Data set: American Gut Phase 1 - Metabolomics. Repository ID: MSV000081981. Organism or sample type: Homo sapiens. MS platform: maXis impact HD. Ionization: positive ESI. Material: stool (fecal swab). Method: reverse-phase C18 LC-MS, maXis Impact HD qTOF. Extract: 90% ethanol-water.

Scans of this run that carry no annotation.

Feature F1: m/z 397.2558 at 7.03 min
84.082[20],111.126[36],121.102[42],123.112[18],175.020[33],177.139[20],215.188[20],219.208[18],229.063[14],233.227[20],256.240[19],259.247[15],304.264[14],314.082[19],354.271[15],395.038[29],395.349[23],397.257[999]

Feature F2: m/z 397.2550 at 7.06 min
89.059[48],90.056[39],96.994[45],135.115[34],139.088[45],155.103[50],166.097[39],189.171[73],205.158[37],242.883[63],255.226[50],257.122[44],317.025[37],350.339[69],360.305[47],380.340[50],382.095[53],397.256[999]

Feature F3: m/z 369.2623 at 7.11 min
86.064[65],93.070[111],123.119[60],157.096[65],175.154[75],186.099[93],188.129[65],218.197[70],227.930[67],243.207[60],265.034[96],285.010[57],289.256[57],313.296[75],316.267[72],355.038[62],367.305[104],369.262[999]

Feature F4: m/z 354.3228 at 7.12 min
81.071[51],95.017[69],99.062[70],107.050[45],117.072[110],131.089[100],135.080[60],147.084[53],165.071[41],295.274[44],313.294[328],314.296[97],331.303[999],332.306[298],349.311[61],354.320[421]

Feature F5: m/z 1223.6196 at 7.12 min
121.068[96],133.087[112],171.112[125],207.122[92],209.133[102],211.153[96],213.119[155],241.160[98],267.208[96],1104.597[92],1137.721[123],1163.591[141],1164.586[139],1165.601[145],1219.664[202],1220.665[233],1221.628[116],1223.613[999]

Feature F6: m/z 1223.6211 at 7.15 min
119.082[64],159.121[59],171.122[64],405.243[48],533.780[50],721.485[48],984.537[59],1010.472[49],1043.537[77],1044.558[78],1103.588[65],1104.575[58],1163.585[120],1165.610[134],1219.678[55],1221.653[111],1221.730[97],1223.621[999]

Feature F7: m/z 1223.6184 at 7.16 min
255.212[51],743.441[56],923.518[58],983.557[71],984.527[83],1043.572[54],1103.575[145],1104.575[54],1163.580[87],1165.601[64],1165.641[59],1166.555[53],1219.717[48],1220.684[111],1221.652[70],1221.705[54],1221.795[48],1223.619[999]

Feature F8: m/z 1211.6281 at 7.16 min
147.120[87],792.467[72],969.559[61],1032.537[77],1089.588[103],1090.579[71],1091.586[114],1093.543[64],1148.604[79],1149.603[68],1150.634[83],1151.594[132],1153.640[81],1207.616[179],1208.630[76],1209.648[495],1210.069[67],1211.626[999]

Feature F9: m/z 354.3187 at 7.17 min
75.025[168],77.006[166],79.023[76],83.087[75],93.035[97],95.016[235],101.043[59],113.079[62],117.073[66],131.089[140],145.106[66],295.284[60],313.292[194],314.294[106],331.300[999],332.307[225],349.313[190],354.321[743]

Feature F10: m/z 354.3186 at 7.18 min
77.007[59],95.016[113],107.052[63],117.073[64],121.100[54],131.089[125],147.079[67],149.100[59],313.292[296],331.302[999],332.307[177],349.313[46],354.319[412]

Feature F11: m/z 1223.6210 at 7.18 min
743.457[75],744.461[65],803.521[62],863.506[96],923.519[60],983.529[67],1043.553[99],1103.594[170],1104.584[101],1105.584[79],1163.589[212],1164.599[158],1165.604[100],1195.595[62],1219.642[74],1219.685[61],1221.616[108],1223.617[999]

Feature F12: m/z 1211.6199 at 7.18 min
135.114[88],225.159[62],731.446[88],911.515[80],973.555[83],1031.592[96],1089.606[128],1091.574[104],1149.626[111],1151.595[212],1152.592[111],1153.625[66],1154.596[93],1207.624[95],1207.698[73],1208.699[98],1209.640[432],1211.627[999]

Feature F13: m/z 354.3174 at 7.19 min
75.025[108],77.007[199],79.023[71],83.085[54],95.016[82],107.053[53],117.073[103],121.068[58],131.091[160],313.293[179],314.265[59],314.295[73],331.258[52],331.304[999],332.306[386],338.347[117],350.328[60],354.317[509]

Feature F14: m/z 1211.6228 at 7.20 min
171.117[86],911.506[92],971.550[63],1031.552[69],1032.562[49],1090.609[45],1091.552[73],1092.597[59],1149.616[113],1150.638[71],1151.609[184],1152.609[68],1153.621[53],1207.630[108],1208.614[46],1208.657[69],1209.649[486],1211.624[999]

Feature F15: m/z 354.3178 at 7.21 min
75.027[141],77.004[98],81.070[61],89.040[63],93.037[66],95.018[154],117.074[98],131.090[154],147.082[117],295.284[59],313.294[328],314.299[87],331.304[999],332.304[323],333.305[62],338.342[206],349.309[228],354.321[341]

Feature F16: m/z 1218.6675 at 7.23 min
131.084[416],197.133[387],211.148[489],541.407[401],841.522[394],923.522[583],1043.579[408],1103.559[759],1104.582[401],1105.588[401],1154.605[481],1159.589[416],1163.579[999],1164.596[583],1214.622[423],1215.620[605],1216.645[525],1218.670[809]

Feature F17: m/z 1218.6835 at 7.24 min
131.084[317],145.103[396],155.087[615],201.161[329],225.165[359],698.906[311],1043.547[353],1044.583[317],1097.627[420],1101.590[347],1103.580[914],1104.606[414],1155.621[359],1159.622[426],1163.600[999],1164.589[439],1214.611[475],1215.661[603]

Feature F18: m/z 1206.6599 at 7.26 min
133.084[340],147.114[378],173.133[319],187.148[327],195.116[353],620.362[311],709.467[269],1031.561[722],1089.627[315],1091.573[546],1143.653[319],1149.623[777],1150.616[386],1151.597[999],1152.616[399],1204.667[487],1204.842[327],1206.652[865]

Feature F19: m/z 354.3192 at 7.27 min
75.026[59],77.007[204],79.021[63],95.017[69],113.078[74],117.074[98],131.088[187],132.101[57],135.087[60],147.084[101],313.294[445],314.289[59],331.304[999],332.306[332],333.293[65],338.342[130],349.308[72],354.320[571]

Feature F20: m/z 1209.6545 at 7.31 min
133.087[296],225.168[289],589.434[345],849.511[296],971.536[444],1031.561[461],1032.568[324],1089.591[310],1089.615[334],1090.589[351],1091.598[534],1092.583[376],1149.619[623],1150.618[410],1151.588[710],1152.597[665],1206.664[472],1207.652[999]

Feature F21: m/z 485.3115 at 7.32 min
79.053[95],89.059[142],112.120[127],122.105[89],123.115[163],133.102[142],136.070[101],137.135[89],153.007[113],225.171[98],227.210[89],255.231[154],261.229[89],315.178[101],327.146[92],411.315[119],483.302[113],485.309[999]

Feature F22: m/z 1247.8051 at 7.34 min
145.108[223],177.119[223],209.131[148],241.090[178],283.258[247],525.416[199],1011.583[241],1101.156[193],1123.673[166],1126.633[193],1131.603[193],1160.647[178],1186.651[175],1187.614[151],1191.626[260],1243.621[317],1243.831[169],1247.807[999]

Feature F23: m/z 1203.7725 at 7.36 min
131.084[103],173.133[102],185.132[144],197.130[103],239.181[108],283.265[174],284.266[108],541.398[117],601.432[106],827.511[90],1021.558[115],1082.590[106],1090.620[92],1141.614[211],1142.642[129],1143.635[91],1199.803[98],1203.780[999]

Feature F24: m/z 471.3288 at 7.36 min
81.072[69],90.065[57],99.045[65],137.134[63],151.107[55],175.156[100],186.136[57],219.197[63],228.215[72],250.205[100],291.259[82],294.206[55],351.293[57],371.685[74],374.259[69],413.324[116],469.319[114],471.335[999]

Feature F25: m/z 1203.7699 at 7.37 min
89.061[109],145.100[128],169.103[103],171.116[168],173.135[155],175.146[105],541.406[101],661.451[100],721.470[147],901.550[109],1081.599[132],1141.615[301],1142.614[222],1143.647[127],1149.629[103],1199.809[117],1200.823[135],1203.780[999]

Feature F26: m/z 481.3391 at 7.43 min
89.060[232],133.085[257],177.112[87],221.139[44],283.264[999],284.266[222]

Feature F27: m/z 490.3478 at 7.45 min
89.059[64],133.085[125],177.112[48],283.264[999],284.266[180],488.302[107],488.801[62]

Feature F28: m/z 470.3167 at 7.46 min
89.060[55],133.087[70],177.110[54],239.238[49],283.263[999],284.267[255],470.323[118]

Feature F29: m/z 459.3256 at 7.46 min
89.060[238],133.085[227],177.112[117],221.139[42],283.264[999],284.268[214],457.349[47]

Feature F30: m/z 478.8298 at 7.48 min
89.059[94],95.087[45],133.089[115],177.117[68],239.241[87],255.231[140],283.263[999],284.266[136],351.199[48]

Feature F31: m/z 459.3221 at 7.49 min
81.073[47],87.046[53],89.061[273],133.085[221],177.113[188],239.237[95],283.263[999],284.265[313],310.312[62]

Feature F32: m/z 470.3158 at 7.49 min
89.061[100],95.086[50],133.086[43],144.076[76],177.109[50],239.239[54],283.264[999],284.270[102],322.306[78],467.537[47],468.283[40],470.320[46]

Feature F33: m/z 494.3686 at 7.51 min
85.101[62],89.064[42],120.965[45],133.087[78],163.144[46],255.232[999],256.236[153],441.218[45],477.348[54]

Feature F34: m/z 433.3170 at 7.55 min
98.984[130],213.017[49],255.232[999],256.235[187],257.241[48],283.264[70],355.290[64]

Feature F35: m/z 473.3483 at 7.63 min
89.060[48],121.011[46],139.153[59],283.262[999],284.267[123],309.279[81],470.314[122],471.315[129],473.346[211]

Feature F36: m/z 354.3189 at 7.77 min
75.027[165],77.006[216],85.102[87],95.018[251],99.062[92],101.042[80],117.073[271],131.087[219],145.103[65],147.080[85],161.098[87],295.283[95],313.293[436],314.303[95],331.303[999],332.307[221],349.308[145],354.319[680]

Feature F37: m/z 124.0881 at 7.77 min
84.046[34],107.065[40],124.088[999]

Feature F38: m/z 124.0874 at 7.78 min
83.061[92],124.087[999]

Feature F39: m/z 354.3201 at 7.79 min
77.003[132],95.020[75],95.085[84],99.063[96],102.040[102],112.068[66],131.057[68],131.088[215],147.085[87],253.090[71],295.278[118],313.292[255],314.295[66],331.302[999],332.306[303],340.684[78],349.307[175],354.319[808]

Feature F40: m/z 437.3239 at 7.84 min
98.984[137],133.100[17],137.062[18],157.105[12],175.145[11],198.015[11],199.164[10],261.262[10],266.718[9],315.310[14],336.225[11],364.391[18],381.296[9],418.357[9],419.282[11],419.380[10],435.349[11],437.324[999]

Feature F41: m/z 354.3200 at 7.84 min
75.026[398],77.006[69],93.039[178],95.016[199],111.115[176],117.073[321],129.072[76],131.088[241],132.093[77],157.104[83],161.100[83],181.141[72],295.286[69],313.290[451],331.301[999],332.306[455],349.325[90],354.319[622]

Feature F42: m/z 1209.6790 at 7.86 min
171.118[52],179.088[55],279.211[52],729.503[73],850.550[58],969.588[87],1027.658[54],1029.626[60],1089.635[91],1149.648[183],1150.653[98],1151.627[83],1152.622[53],1205.667[88],1205.738[90],1205.784[74],1207.700[194],1209.675[999]

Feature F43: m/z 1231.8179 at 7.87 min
87.041[78],133.086[98],145.103[86],199.149[104],255.216[81],299.253[75],311.295[434],312.301[231],633.405[84],988.625[77],1113.572[80],1171.595[133],1172.587[83],1178.644[98],1227.777[114],1228.831[108],1229.840[404],1231.810[999]

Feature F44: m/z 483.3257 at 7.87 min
481.351[999],483.327[142]

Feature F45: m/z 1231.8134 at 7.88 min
89.059[230],133.089[256],135.120[106],169.104[90],185.129[101],207.113[88],209.135[117],243.123[88],311.292[342],312.301[113],629.554[92],1169.656[137],1171.583[88],1227.832[142],1228.827[88],1229.643[124],1229.839[236],1231.815[999]

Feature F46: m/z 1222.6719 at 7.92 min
117.095[114],133.089[142],145.103[140],171.120[152],821.444[134],1041.615[158],1101.629[183],1102.659[116],1161.672[256],1162.652[357],1163.658[140],1218.769[160],1218.818[203],1219.139[134],1219.602[168],1219.821[286],1220.667[158],1222.671[999]

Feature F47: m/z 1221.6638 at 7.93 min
91.055[96],133.087[82],183.115[97],225.163[97],981.587[165],1041.615[99],1055.687[127],1056.708[93],1101.628[153],1102.615[145],1161.658[153],1162.648[85],1217.685[129],1217.779[99],1218.654[90],1218.782[103],1219.628[105],1221.675[999]

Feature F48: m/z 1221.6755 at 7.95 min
101.059[98],133.102[120],171.116[160],181.102[126],243.139[100],275.190[108],1042.632[136],1055.703[332],1056.711[226],1057.717[173],1101.647[104],1161.661[101],1162.658[120],1163.668[115],1218.712[103],1218.764[143],1219.594[108],1221.678[999]

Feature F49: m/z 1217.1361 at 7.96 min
87.046[339],101.059[494],133.103[315],173.096[387],199.157[660],201.161[321],333.252[458],659.502[321],690.416[315],719.535[315],861.560[399],1055.719[999],1056.709[541],1101.631[399],1127.641[375],1161.642[606],1213.685[410],1214.226[315]

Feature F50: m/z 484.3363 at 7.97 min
81.032[64],83.087[104],87.045[65],89.061[40],99.120[48],109.099[53],115.105[50],117.091[156],133.087[55],188.105[109],214.155[77],215.087[45],311.241[41],311.296[999],312.294[215],481.559[42],482.354[66]

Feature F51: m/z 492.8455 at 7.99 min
87.046[60],89.061[189],133.087[167],177.112[118],311.295[999],312.299[150]

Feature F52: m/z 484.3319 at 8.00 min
89.061[119],133.085[77],144.076[50],267.268[80],311.293[999],312.298[206]

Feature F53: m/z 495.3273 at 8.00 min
80.056[41],89.059[145],133.084[217],177.115[82],311.294[999],312.296[146],313.306[43],495.325[673]

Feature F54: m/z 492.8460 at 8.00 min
89.060[191],133.088[116],175.100[42],177.115[123],221.135[55],297.278[52],309.278[45],311.295[999],312.296[236],313.302[67]

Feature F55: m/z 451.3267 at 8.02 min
89.060[314],133.087[424],171.138[44],177.111[123],221.139[42],267.268[66],311.295[999],312.296[217]

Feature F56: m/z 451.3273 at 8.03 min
89.060[229],124.085[66],133.087[327],177.114[92],267.269[77],311.294[999],312.298[202],313.300[50]

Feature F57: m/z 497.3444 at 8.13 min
97.100[20],111.116[17],133.087[29],153.006[23],155.007[21],177.149[18],212.256[18],267.268[16],311.244[20],311.299[115],312.113[17],317.321[53],318.326[29],494.353[18],494.560[27],495.367[25],495.567[36],497.346[999]

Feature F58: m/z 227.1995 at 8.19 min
114.966[53],200.106[88],211.176[119],227.201[999]

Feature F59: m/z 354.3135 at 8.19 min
75.028[135],77.007[132],79.023[83],85.102[53],95.016[116],102.039[53],117.076[182],128.094[91],131.089[196],135.082[62],209.134[56],295.284[64],311.283[57],313.292[209],331.055[59],331.302[999],332.306[223],349.305[127]

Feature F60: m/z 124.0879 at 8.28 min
83.061[23],84.045[19],124.088[999]

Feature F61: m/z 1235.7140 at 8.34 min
132.088[377],133.087[496],145.101[333],147.115[333],149.135[503],159.116[392],177.113[326],209.134[363],239.171[377],997.644[725],1055.095[333],1057.642[637],1117.659[784],1176.700[422],1177.697[999],1231.287[429],1232.780[584],1235.708[821]

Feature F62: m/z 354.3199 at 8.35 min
75.027[83],77.005[72],88.077[71],89.044[63],93.038[89],95.017[208],96.017[106],113.076[66],117.074[142],131.088[102],147.083[82],313.290[266],314.292[82],331.303[999],332.308[477],349.323[93],352.364[107],354.319[468]

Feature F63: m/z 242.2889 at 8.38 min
185.997[513],211.860[513],223.161[594],226.118[999]

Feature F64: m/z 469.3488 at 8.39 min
81.068[60],83.082[40],109.103[42],111.120[47],121.103[86],131.086[58],137.013[61],137.134[86],153.001[52],155.006[40],203.089[47],213.223[39],411.336[74],466.527[289],467.355[66],467.510[40],467.555[137],469.351[999]

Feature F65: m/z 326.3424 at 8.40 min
88.077[64],89.060[150],97.098[97],109.094[61],111.110[86],117.068[89],120.079[55],139.112[69],143.087[61],171.119[133],177.114[58],187.149[117],214.166[75],229.177[55],257.231[72],271.243[169],284.296[144],326.344[999]

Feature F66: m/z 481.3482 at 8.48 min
87.048[54],89.065[54],98.984[68],111.123[103],165.034[64],177.118[56],212.119[71],227.206[95],229.196[44],233.173[61],291.228[59],313.271[54],421.337[83],442.790[49],461.377[56],479.227[51],479.434[42],481.352[999]

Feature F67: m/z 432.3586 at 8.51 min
98.985[999],115.077[99],151.076[110],152.084[149],164.081[128],179.002[180],180.979[99],189.090[121],191.109[644],194.993[99],197.011[154],198.016[145],198.987[93],210.992[141],213.006[212],214.987[128],229.011[130],248.014[104]

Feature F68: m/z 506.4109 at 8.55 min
311.295[999],312.298[161],506.406[62]

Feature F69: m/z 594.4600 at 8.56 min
89.058[49],133.085[80],227.202[132],310.309[53],311.295[999],312.299[247],339.328[59],579.492[74],592.482[56],594.458[236]

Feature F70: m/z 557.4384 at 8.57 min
86.061[7],115.114[12],117.091[29],175.133[24],555.316[7],555.390[155],557.439[999]

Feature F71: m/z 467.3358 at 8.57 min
81.071[14],83.087[16],89.059[13],109.105[15],133.085[16],141.128[19],153.003[17],226.062[18],230.197[14],341.224[13],358.266[21],407.350[14],409.297[20],421.335[13],448.406[26],465.242[22],465.349[25],467.334[999]

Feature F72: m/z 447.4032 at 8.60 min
85.103[99],89.045[64],89.062[379],95.088[56],107.072[93],120.084[56],133.087[278],165.092[54],165.161[52],177.114[168],191.112[61],195.123[581],196.129[62],311.296[512],312.292[130],341.342[91],385.240[54],447.403[999]

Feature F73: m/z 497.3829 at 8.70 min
98.984[53],116.993[21],137.007[30],153.002[35],155.022[87],161.080[28],171.015[115],181.119[25],223.246[21],312.293[21],317.321[33],346.842[21],475.397[22],481.726[23],494.567[109],495.365[25],495.568[85],497.382[999]

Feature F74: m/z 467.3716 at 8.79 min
109.100[131],133.083[90],155.171[143],165.170[143],177.114[184],219.209[86],224.165[111],227.205[78],257.228[86],291.206[106],397.960[86],409.098[90],409.378[164],419.320[94],425.307[94],464.518[98],465.399[180],467.377[999]
